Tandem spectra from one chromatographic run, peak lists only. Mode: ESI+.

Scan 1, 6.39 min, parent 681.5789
115.0554	100
116.0392	17
116.0585	8
159.0520	10
333.2777	14
351.2914	64
352.2778	33
369.3030	50
370.3039	15
681.5784	58

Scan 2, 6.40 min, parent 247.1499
98.0266	5
106.0343	5
107.0292	5
120.0502	24
124.0570	100
125.0561	7
148.0601	35
154.0478	21
165.0894	7
189.0922	5

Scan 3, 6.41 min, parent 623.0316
331.9431	12
393.9633	24
413.9710	14
415.9658	15
455.9823	20
475.9896	22
477.9850	40
540.0035	100
558.0152	33
623.0314	87

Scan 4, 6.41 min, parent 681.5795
115.0559	100
116.0399	13
133.0686	8
159.0520	8
333.2801	13
351.2898	64
352.2783	37
369.3024	52
370.3068	13
681.5766	50

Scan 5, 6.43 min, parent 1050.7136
227.1570	24
342.1935	18
366.2574	21
441.2641	33
497.3547	29
610.4418	21
685.4512	100
686.4536	40
937.6234	18
1050.7100	81

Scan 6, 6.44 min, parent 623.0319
331.9435	12
393.9622	24
413.9701	15
415.9659	14
455.9834	21
475.9893	22
477.9859	39
540.0036	100
558.0162	31
623.0322	80

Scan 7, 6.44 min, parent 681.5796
70.0259	6
115.0555	100
116.0405	16
159.0517	13
333.2790	16
351.2903	57
352.2785	32
369.3025	49
370.3051	16
681.5771	54

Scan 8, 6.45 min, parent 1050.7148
199.1598	18
227.1568	22
328.1755	21
441.2669	42
497.3542	25
554.3530	16
610.4413	22
685.4536	100
686.4538	29
1050.7147	99

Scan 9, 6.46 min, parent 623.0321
393.9640	25
413.9704	16
415.9653	14
455.9818	22
475.9893	23
477.9845	43
540.0042	100
541.0059	11
558.0148	30
623.0317	82

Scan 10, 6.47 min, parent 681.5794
115.0554	100
116.0394	18
159.0504	11
333.2798	19
351.2903	67
352.2772	34
353.2803	10
369.3024	54
370.3043	16
681.5796	58

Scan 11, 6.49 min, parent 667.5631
115.0554	100
116.0399	17
283.2503	13
311.2826	14
333.2786	13
351.2901	58
352.2775	31
369.3019	42
370.3037	17
667.5621	39

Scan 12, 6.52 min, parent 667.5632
115.0553	100
116.0404	16
159.0515	10
283.2487	11
333.2799	14
351.2898	50
352.2808	30
369.3018	40
370.3044	13
667.5609	33

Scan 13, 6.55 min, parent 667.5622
115.0555	100
116.0399	24
283.2489	14
311.2819	15
333.2796	15
351.2909	62
352.2791	40
369.3017	50
370.3043	11
667.5618	50

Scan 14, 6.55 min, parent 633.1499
223.0449	4
225.0264	4
284.9956	3
299.0477	4
301.0473	3
355.0604	5
357.0576	9
358.0614	4
361.0191	4
633.1495	100

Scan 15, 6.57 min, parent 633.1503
223.0437	7
225.0401	4
284.9932	4
286.9977	4
299.0511	5
301.0467	5
355.0592	5
356.0604	5
357.0591	11
633.1496	100

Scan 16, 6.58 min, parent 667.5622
115.0555	100
116.0397	16
283.2479	15
311.2848	14
333.2791	15
351.2905	64
352.2780	36
369.3015	43
664.4380	14
667.5624	44

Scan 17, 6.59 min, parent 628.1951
223.0448	62
225.0252	30
266.9828	15
281.0362	18
284.9978	42
299.0482	54
355.0609	100
356.0603	36
357.0594	20
359.0183	27

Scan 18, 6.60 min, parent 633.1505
223.0457	5
284.9957	4
286.9965	6
299.0495	8
300.0508	6
301.0455	7
355.0613	6
356.0623	8
357.0585	15
633.1508	100

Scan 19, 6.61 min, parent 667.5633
115.0553	100
116.0395	18
283.2474	17
333.2797	18
351.2896	62
352.2796	40
369.3022	46
664.4343	47
664.9372	31
667.5620	50

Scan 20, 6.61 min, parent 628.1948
223.0442	50
225.0241	21
266.9842	18
284.9965	46
299.0493	53
355.0604	100
356.0600	31
357.0560	19
359.0204	23
371.0925	15

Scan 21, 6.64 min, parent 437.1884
70.0273	4
121.0328	5
229.1349	14
326.1951	7
435.1946	4
435.2186	6
437.1877	100

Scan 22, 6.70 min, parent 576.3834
97.0653	3
102.0358	3
166.0625	5
251.1335	3
573.4447	3
576.3831	100

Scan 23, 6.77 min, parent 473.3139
249.0510	33
250.0544	6
251.0273	5
305.1176	49
306.1210	12
307.0963	6
361.1830	100
362.1884	38
417.2469	15
473.3144	8

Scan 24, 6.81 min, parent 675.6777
95.0516	10
115.0549	100
116.0392	13
321.3031	11
333.2825	11
338.3302	40
339.3333	17
351.2896	32
352.2744	22
369.3024	33

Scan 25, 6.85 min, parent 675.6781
115.0553	100
116.0408	13
303.2890	12
321.3025	12
333.2805	11
338.3311	40
349.2739	10
351.2903	33
352.2744	23
369.3008	29

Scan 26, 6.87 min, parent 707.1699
115.0553	12
137.0403	7
299.0496	7
355.0589	9
356.0626	8
357.0577	11
523.4662	9
703.5576	12
704.5598	15
707.1693	100

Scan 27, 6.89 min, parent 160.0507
103.0221	4
115.0220	17
117.0257	19
130.0362	100
131.0396	7
132.0530	25
143.0457	16
160.0502	35

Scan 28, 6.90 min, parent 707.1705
115.0560	7
223.0456	6
299.0485	7
301.0493	5
355.0588	8
356.0607	8
357.0582	11
361.0165	6
704.5640	5
707.1707	100

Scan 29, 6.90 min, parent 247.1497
83.0240	5
98.0276	7
107.0272	9
120.0505	17
124.0573	100
125.0605	9
148.0609	46
149.0574	3
154.0470	12
165.0873	7

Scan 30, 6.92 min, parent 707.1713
115.0544	10
137.0408	6
223.0454	8
299.0496	6
355.0600	7
356.0605	7
357.0591	15
523.4652	6
704.5625	6
707.1706	100

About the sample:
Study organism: Skin microbe isolates
MS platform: impact HD
Medium: TSB
Extract: SPE HLB, 100% MeOH elution
Material: culture extract of skin isolate
Setting: human skin isolate
Project: Human Skin Microbiome Isolates
Keywords: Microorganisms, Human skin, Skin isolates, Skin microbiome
